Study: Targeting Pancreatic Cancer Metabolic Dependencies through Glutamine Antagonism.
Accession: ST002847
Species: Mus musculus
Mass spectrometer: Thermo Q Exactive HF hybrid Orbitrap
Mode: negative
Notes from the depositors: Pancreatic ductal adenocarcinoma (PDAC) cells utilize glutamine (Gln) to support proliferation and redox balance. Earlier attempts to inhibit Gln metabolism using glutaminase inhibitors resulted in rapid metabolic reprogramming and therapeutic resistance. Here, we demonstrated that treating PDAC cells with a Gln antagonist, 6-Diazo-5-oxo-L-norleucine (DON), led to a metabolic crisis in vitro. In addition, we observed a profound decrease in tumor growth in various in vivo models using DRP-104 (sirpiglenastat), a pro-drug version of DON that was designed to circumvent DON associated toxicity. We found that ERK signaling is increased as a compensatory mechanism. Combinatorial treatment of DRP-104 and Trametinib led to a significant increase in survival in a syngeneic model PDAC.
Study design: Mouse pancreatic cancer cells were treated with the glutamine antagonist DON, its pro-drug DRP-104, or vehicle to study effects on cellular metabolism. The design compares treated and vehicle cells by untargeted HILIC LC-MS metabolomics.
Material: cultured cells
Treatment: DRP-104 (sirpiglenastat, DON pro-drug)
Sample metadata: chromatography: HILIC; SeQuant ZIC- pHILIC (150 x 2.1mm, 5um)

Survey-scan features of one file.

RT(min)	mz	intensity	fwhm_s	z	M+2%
13.48	296.8940	4.1e4	22	-	-
13.48	437.1756	3.6e4	30	-	-
13.48	334.9910	3.0e4	25	-	-
13.50	121.8991	7.5e4	10	-	-
13.50	255.9121	6.9e4	34	-	-
13.50	390.8991	5.6e4	17	-	-
13.50	179.0128	5.1e4	10	-	-
13.50	114.9806	5.0e4	10	-	-
13.50	423.1600	4.6e4	24	-	-
13.50	91.0052	4.6e4	24	-	-
13.50	266.9667	3.3e4	24	-	-
13.50	336.8754	3.3e4	29	-	-
13.50	75.0076	3.3e4	34	-	-
13.50	72.9919	2.9e4	6	-	-
13.50	334.7690	2.7e4	22	-	-
13.52	121.9002	9.3e4	6	-	-
13.52	78.0130	8.9e4	8	-	-
13.52	77.9904	8.6e4	9	-	-
13.52	94.9629	7.8e4	32	-	-
13.52	321.0625	6.2e4	10	-	-
13.52	128.0344	5.5e4	6	-	-
13.52	299.0143	4.9e4	14	-	-
13.52	121.9210	2.8e4	13	-	-
13.52	117.0180	2.7e4	24	-	-
13.54	412.8811	1.4e5	24	-	-
13.54	238.9761	1.0e5	11	-	-
13.54	161.0445	1.0e5	18	-	-
13.54	121.8552	9.3e4	6	-	-
13.54	434.8628	6.8e4	28	-	-
13.54	196.8664	5.1e4	10	-	-
13.54	116.9335	4.8e4	10	-	-
13.54	256.9092	4.7e4	78	-	-
13.54	77.9881	4.4e4	6	-	-
13.54	272.9467	4.1e4	22	-	-
13.54	336.8763	3.6e4	24	-	-
13.54	238.8995	3.3e4	9	-	-
13.54	330.8785	3.3e4	19	-	-
13.54	77.9785	3.3e4	9	-	-
13.54	133.3766	2.9e4	11	-	-
13.54	132.6511	2.9e4	8	-	-
13.54	510.8580	2.7e4	13	-	-
13.56	176.9766	1.4e5	13	-	-
13.56	387.0090	1.1e5	11	-	-
13.56	534.8028	6.2e4	25	-	-
13.56	211.0005	5.0e4	33	-	-
13.56	166.9743	4.4e4	12	-	-
13.56	78.0242	3.0e4	14	-	-
13.56	175.9457	2.8e4	13	-	-
13.58	78.0129	7.6e4	9	-	-
13.58	77.9896	7.0e4	12	-	-
13.58	78.0018	6.6e4	9	-	-
13.58	121.9011	6.5e4	6	-	-
13.58	277.0321	5.4e4	15	-	-
13.58	316.9533	5.0e4	19	-	-
13.58	532.8394	4.0e4	22	-	-
13.58	266.0876	2.8e4	22	-	-
13.60	168.9898	1.4e5	14	-	-
13.60	78.0119	7.4e4	13	-	-
13.60	77.9889	7.2e4	8	-	-
13.60	196.8943	5.8e4	9	-	-
13.60	115.0245	4.8e4	15	-	-
13.60	254.9359	4.6e4	22	-	-
13.60	77.9778	3.2e4	8	-	-
13.60	121.9201	2.9e4	14	-	-
13.60	78.0231	2.8e4	10	-	-
13.62	121.8756	9.5e4	5	-	-
13.62	176.8912	8.6e4	21	-	-
13.62	121.8976	8.2e4	5	-	-
13.62	194.8952	6.3e4	11	-	-
13.62	78.0006	6.2e4	4	-	-
13.62	135.9443	4.0e4	9	-	-
13.64	121.8830	2.7e4	12	-	-
13.66	190.9506	3.9e4	22	-	-
13.66	130.0861	3.0e4	27	-	-
13.69	78.0131	5.5e4	5	-	-
13.71	121.8997	6.4e4	14	-	-
13.71	487.5078	4.3e4	24	-	-
13.71	203.0665	3.4e4	15	-	-
13.71	297.1520	3.1e4	85	-	-
13.71	121.9218	2.7e4	18	-	-
13.71	111.0183	2.7e4	8	-	-
13.71	167.0567	2.7e4	34	-	-
13.73	77.9907	5.8e4	8	-	-
13.73	704.9798	3.5e4	17	-	-
13.75	114.9350	1.8e5	13	-	-
13.75	78.0136	5.6e4	9	-	-
13.75	121.9019	4.6e4	5	-	-
13.75	78.0021	4.5e4	8	-	-
13.78	165.0185	1.4e5	17	1	-
13.78	94.9960	7.6e4	8	-	-
13.78	77.9901	5.7e4	6	-	-
13.78	71.0127	3.2e4	7	-	-
13.78	453.0194	2.8e4	14	-	-
13.80	121.9000	6.5e4	15	-	-
13.80	121.8787	5.6e4	12	-	-
13.80	78.0029	4.7e4	6	-	-
13.80	282.5213	4.3e4	17	-	-
13.80	78.0143	4.2e4	5	-	-
13.80	165.9783	3.2e4	16	-	-
13.82	685.0047	9.5e4	15	1	-
13.82	121.8561	6.5e4	11	-	-
13.82	643.0235	4.4e4	14	-	-
13.82	686.9676	3.7e4	16	-	-
13.82	121.8574	2.8e4	10	-	-
13.82	782.9816	2.7e4	11	-	-
13.84	121.8772	7.7e4	14	-	-
13.84	587.0278	6.1e4	15	1	-
13.84	323.0278	5.3e4	19	-	-
13.84	111.0188	3.4e4	14	-	-
13.86	212.8339	1.0e5	257	-	-
13.86	78.0020	4.3e4	5	-	-
13.86	121.9007	4.1e4	5	-	-
13.88	121.8760	6.6e4	10	-	-
13.90	78.0119	5.5e4	8	-	-
13.90	121.8746	5.0e4	5	-	-
13.90	175.9455	3.5e4	6	-	-
13.90	402.8513	3.5e4	23	-	-
13.90	403.1441	3.0e4	23	-	-
13.92	356.8608	8.0e4	80	-	-
13.92	77.9902	4.9e4	5	-	-
13.94	80.9640	1.4e5	120	-	-
13.94	121.8543	6.1e4	14	-	-
13.96	189.0510	9.2e4	13	-	-
13.98	121.8775	7.2e4	6	-	-
13.98	116.9332	6.8e4	164	-	-
13.98	77.9906	5.2e4	11	-	-
14.01	78.9453	1.4e5	9	-	-
14.01	393.1471	1.1e5	13	-	-
14.01	91.0054	4.4e4	31	-	-
14.03	96.9860	2.0e5	12	-	-
14.03	121.8566	5.8e4	8	-	-
14.03	78.0025	3.8e4	6	-	-
14.03	319.0427	2.9e4	16	-	-
14.03	196.9279	2.8e4	15	-	-
14.05	313.0435	1.1e5	19	-	-
14.05	490.9864	7.8e4	15	-	-
14.05	121.8789	7.0e4	6	-	-
14.05	542.9268	4.0e4	14	-	-
14.05	480.9707	3.8e4	18	-	-
14.05	500.9702	2.9e4	15	-	-
14.07	512.9681	9.5e4	17	-	-
14.07	121.9007	5.0e4	5	-	-
14.09	452.9757	7.5e4	17	-	-
14.09	414.9912	5.6e4	17	-	-
14.09	77.9912	5.5e4	12	-	-
14.09	276.0064	5.0e4	19	-	-
14.09	404.9983	4.9e4	27	-	-
14.09	316.8762	2.9e4	59	-	-
14.09	261.0259	2.8e4	18	-	-
14.11	158.9243	8.4e4	15	-	-
14.11	121.8566	5.9e4	10	-	-
14.11	78.0141	5.1e4	11	-	-
14.11	121.9016	4.9e4	10	-	-
14.11	78.0026	4.2e4	14	-	-
14.11	182.9963	3.3e4	13	-	-
14.11	114.9008	2.8e4	27	-	-
14.13	392.8727	2.0e5	14	-	-
14.13	96.9515	1.8e5	12	-	-
14.13	205.8316	1.5e5	269	-	-
14.13	393.1556	1.5e5	13	-	-
14.13	101.0233	2.9e4	21	-	-
14.15	96.9854	1.9e5	12	-	-
14.15	158.9246	6.0e4	15	-	-
14.15	317.0984	5.6e4	13	-	-
14.15	398.9542	5.0e4	15	-	-
14.15	181.0133	4.8e4	17	-	-
14.15	77.9903	4.6e4	5	-	-
14.15	121.8997	4.2e4	6	-	-
14.15	78.0130	4.1e4	6	-	-
14.15	476.9561	3.5e4	13	-	-
14.15	471.9900	3.3e4	13	-	-
14.15	157.1222	3.2e4	44	-	-
14.18	378.9801	5.0e4	18	-	-
14.18	78.0021	3.4e4	6	-	-
14.20	271.9993	6.3e4	18	-	-
14.20	121.8792	5.9e4	11	-	-
14.20	336.9991	5.7e4	13	-	-
14.20	338.9880	5.0e4	14	-	-
14.20	519.0501	4.5e4	12	-	-
14.20	380.9440	4.3e4	15	-	-
14.22	416.9649	1.2e5	14	1	-
14.22	121.8816	3.3e4	12	-	-
14.22	156.9350	3.0e4	10	-	-
14.24	78.9451	1.1e5	23	-	-
14.24	94.9626	7.9e4	9	-	-
14.24	121.8586	3.7e4	9	-	-
14.24	259.0994	3.4e4	14	-	-
14.24	121.9036	3.0e4	9	-	-
14.26	96.9511	1.7e5	12	-	-
14.26	315.8788	5.1e4	46	-	-
14.26	78.0035	3.4e4	8	-	-
14.26	78.0149	3.3e4	12	-	-
14.28	244.9516	5.7e4	18	-	-
14.28	275.0878	5.1e4	13	-	-
14.28	77.9921	4.0e4	9	-	-
14.28	175.9461	3.4e4	10	-	-
14.28	487.5158	2.8e4	28	-	-
14.30	121.8802	5.7e4	13	-	-
14.30	426.0118	4.8e4	13	-	-
14.30	78.0146	4.4e4	5	-	-
14.30	174.9368	4.0e4	37	-	-
14.30	324.9177	3.9e4	19	-	-
14.30	368.0582	3.8e4	13	-	-
14.30	372.0651	3.6e4	15	-	-
14.30	185.9881	2.7e4	33	-	-
14.33	78.9453	1.0e5	7	-	-
14.33	94.9629	7.4e4	7	-	-
14.33	336.8863	7.3e4	88	-	-
14.33	82.9529	4.5e4	82	-	-
14.33	342.9282	2.7e4	16	-	-
14.35	262.9623	1.6e5	15	-	-
14.35	374.8458	1.2e5	41	-	-
14.35	91.0053	4.1e4	7	-	-
14.35	78.0135	4.0e4	7	-	-
14.35	254.8400	3.2e4	9	-	-
14.35	456.8445	2.7e4	28	-	-
14.37	220.8989	3.7e4	55	-	-
14.37	77.9914	3.7e4	8	-	-
14.37	184.9391	3.4e4	31	-	-
14.41	96.9853	1.4e5	12	-	-
14.41	78.0153	3.0e4	7	-	-
14.44	78.9703	9.0e4	10	-	-
14.44	94.9959	6.8e4	10	-	-
14.44	303.0827	6.2e4	14	-	-
14.44	121.8803	4.6e4	8	-	-
14.44	174.9870	4.4e4	10	-	-
14.44	121.9024	3.7e4	18	-	-
14.44	392.8564	2.9e4	45	-	-
14.44	156.9352	2.8e4	30	-	-
14.46	96.9510	1.5e5	9	-	-
14.46	276.8944	6.6e4	58	-	-
14.46	326.9798	3.8e4	12	-	-
14.46	285.0721	3.8e4	12	-	-
14.46	78.0147	3.5e4	6	-	-
14.46	254.8390	2.9e4	18	-	-
14.48	91.0051	4.3e4	44	-	-
14.48	179.0553	2.8e4	58	-	-
14.50	78.9453	9.9e4	13	-	-
14.50	94.9626	7.9e4	13	-	-
14.50	174.9040	5.0e4	9	-	-
14.50	121.8562	3.6e4	5	-	-
14.52	121.8786	4.2e4	9	-	-
14.52	77.9911	3.4e4	9	-	-
14.52	396.8529	3.0e4	52	-	-
14.54	96.9510	1.4e5	17	-	-
14.54	121.8777	3.8e4	7	-	-
14.54	121.8999	3.6e4	7	-	-
14.54	121.8550	3.5e4	5	-	-
14.54	313.8897	3.4e4	33	-	-
14.54	77.9903	3.4e4	5	-	-
14.57	96.9858	1.4e5	22	-	-
14.57	294.8797	1.2e5	33	-	-
14.57	78.9707	9.0e4	22	-	-
14.57	175.9458	5.7e4	28	1	-
14.57	118.9504	5.6e4	31	-	-
14.57	372.8567	4.0e4	35	-	-
14.57	390.8676	3.9e4	32	1	-
14.57	111.0078	3.6e4	32	-	-
14.59	236.9093	4.6e4	16	-	-
14.59	190.0346	3.0e4	26	-	-
14.59	238.9097	2.8e4	51	-	-
14.61	338.0658	1.0e5	12	1	-
14.61	235.9125	7.5e4	29	-	-
14.61	330.9007	7.5e4	32	1	-
14.61	306.9073	4.4e4	16	-	-
14.61	78.0140	2.9e4	7	-	-
14.61	78.0031	2.8e4	9	-	-
14.63	118.9974	4.9e4	15	-	-
14.63	121.8802	4.2e4	8	-	-
14.63	174.9374	3.9e4	9	-	-
14.63	114.9004	3.6e4	55	-	-
14.63	121.9025	3.6e4	12	-	-
14.66	146.0448	1.2e5	11	-	-
14.66	149.0079	5.3e4	16	-	-
14.66	111.0074	3.7e4	57	-	-
14.66	185.0308	3.4e4	21	-	-
14.68	154.9463	4.4e4	46	-	-
14.68	196.9281	3.9e4	44	-	-
14.68	195.9994	2.9e4	39	-	-
14.68	307.0791	2.9e4	39	-	-
14.70	94.9623	6.8e4	5	-	-
14.70	158.9433	3.6e4	16	-	-
14.72	134.8642	1.4e5	39	-	-
14.72	121.9031	3.2e4	19	-	-
14.72	77.9923	3.0e4	20	-	-
14.74	172.9572	1.6e5	45	-	-
14.74	94.9964	7.9e4	32	-	-
14.74	91.0367	4.2e4	22	-	-
14.74	78.0153	2.9e4	20	-	-
14.79	165.0186	1.1e5	29	-	-
14.79	236.0226	9.2e4	12	1	-
14.81	121.8582	2.9e4	5	-	-
14.83	96.9513	9.6e4	10	-	-
14.85	94.9629	7.9e4	13	-	-
14.85	91.0054	4.3e4	13	-	-
14.85	121.8810	3.6e4	14	-	-
14.85	610.8737	2.8e4	9	-	-
14.87	305.5695	9.9e4	15	-	-
14.87	96.9860	6.6e4	8	-	-
14.87	318.0934	3.9e4	13	-	-
14.87	121.8589	3.1e4	5	-	-
14.87	94.9915	3.0e4	57	-	-
14.87	121.9032	3.0e4	15	-	-
14.89	191.0190	1.4e5	78	-	-
14.89	168.9804	1.2e5	9	-	-
14.89	136.8616	4.4e4	46	-	-
14.89	91.0370	3.5e4	12	-	-
14.89	306.0658	3.3e4	12	-	-
14.89	77.9928	2.9e4	13	-	-
14.92	633.1248	9.9e4	16	-	-
14.92	96.9854	7.9e4	4	-	-
14.92	572.1457	7.0e4	20	1	-
14.92	121.8820	3.4e4	5	-	-
14.92	209.0294	3.1e4	16	-	-
14.94	243.0615	6.7e4	13	1	-
14.96	96.9422	5.4e4	12	-	-
14.96	138.9700	2.8e4	21	-	-
15.00	94.9626	7.7e4	15	-	-
15.00	96.9508	7.4e4	11	-	-
15.00	121.9043	3.0e4	9	-	-
15.03	78.9703	7.7e4	11	-	-
15.05	94.9960	7.6e4	12	-	-
15.05	156.9350	5.9e4	8	-	-
15.05	121.8796	3.7e4	5	-	-
15.07	96.9855	7.3e4	16	-	-
15.07	167.0128	3.4e4	12	-	-
15.07	158.9432	3.3e4	16	-	-
15.10	156.9355	7.9e4	12	-	-
15.10	148.9633	6.4e4	13	-	-
15.10	121.8812	3.6e4	13	-	-
15.10	154.9468	3.5e4	29	-	-
15.10	78.0149	2.8e4	13	-	-
15.12	96.9417	8.1e4	12	-	-
15.12	322.9290	7.9e4	12	-	-
15.12	88.9716	5.7e4	9	-	-
15.12	121.9033	3.1e4	15	-	-
15.12	121.8591	3.1e4	14	-	-
15.14	139.0059	1.0e5	5	-	-
15.14	334.9564	7.2e4	11	-	-
15.14	121.8816	4.5e4	12	-	-
15.14	270.9383	3.0e4	12	-	-
15.16	78.9707	9.8e4	15	-	-
15.16	78.9454	9.5e4	13	-	-
15.16	366.9260	4.3e4	13	1	-
15.16	114.9008	3.5e4	14	-	-
15.16	166.9358	3.3e4	12	-	-
15.18	96.9763	1.7e5	6	-	-
15.18	228.9204	1.5e5	13	-	-
15.18	210.9716	9.2e4	12	-	-
15.18	287.9525	6.6e4	13	-	-
15.18	96.9499	4.5e4	5	-	-
15.20	96.9507	7.3e4	12	-	-
15.20	79.9560	3.4e4	11	-	-
15.20	198.9534	2.8e4	24	-	-
15.22	94.9630	7.3e4	30	-	-
15.22	348.9015	5.6e4	8	-	-
15.22	270.9244	4.3e4	8	-	-
15.22	156.9359	3.5e4	5	-	-
15.22	330.8907	2.8e4	6	-	-
15.25	252.9138	1.9e5	9	-	-
15.25	216.9178	1.4e5	8	-	-
15.25	282.9520	8.9e4	8	-	-
15.25	238.9001	3.8e4	8	-	-
15.25	336.8768	3.7e4	12	-	-
15.25	77.9936	3.5e4	5	-	-
15.27	194.9749	1.7e5	4	-	-
15.27	370.9679	9.9e4	9	-	-
15.27	236.8920	7.7e4	29	-	-
15.27	273.0008	6.2e4	12	-	-
15.27	174.9776	6.0e4	4	-	-
15.27	336.8674	5.9e4	7	-	-
15.27	77.9919	3.9e4	17	-	-
15.27	158.9339	3.4e4	11	-	-
15.27	200.9851	3.1e4	11	-	-
15.27	121.8593	2.7e4	17	-	-
15.29	174.8955	5.2e4	13	-	-
15.29	207.8293	4.4e4	120	-	-
15.29	94.9917	4.2e4	46	-	-
15.29	133.0135	3.4e4	4	-	-
15.31	77.9942	1.1e5	12	-	-
15.31	78.0161	6.1e4	9	-	-
15.34	78.0166	8.3e4	9	-	-
15.34	96.7334	7.6e4	8	-	-
15.34	78.0059	7.4e4	5	-	-
15.34	97.1851	7.3e4	8	-	-
15.34	216.8521	4.5e4	8	-	-
15.34	78.0285	4.5e4	10	-	-
15.34	121.8401	3.7e4	18	-	-
15.34	396.8241	3.3e4	14	-	-
15.36	98.9371	1.2e5	14	-	-
15.36	121.8847	9.0e4	7	-	-
15.36	78.0177	7.4e4	5	-	-
15.36	77.9952	7.0e4	7	-	-
15.36	116.9331	5.8e4	34	-	-
15.36	91.0055	5.2e4	30	-	-
15.36	97.9626	4.8e4	21	-	-
15.36	576.7555	3.8e4	10	-	-
15.36	427.9956	3.3e4	20	-	-
15.36	330.8407	3.1e4	13	-	-
15.36	292.8940	2.8e4	9	-	-
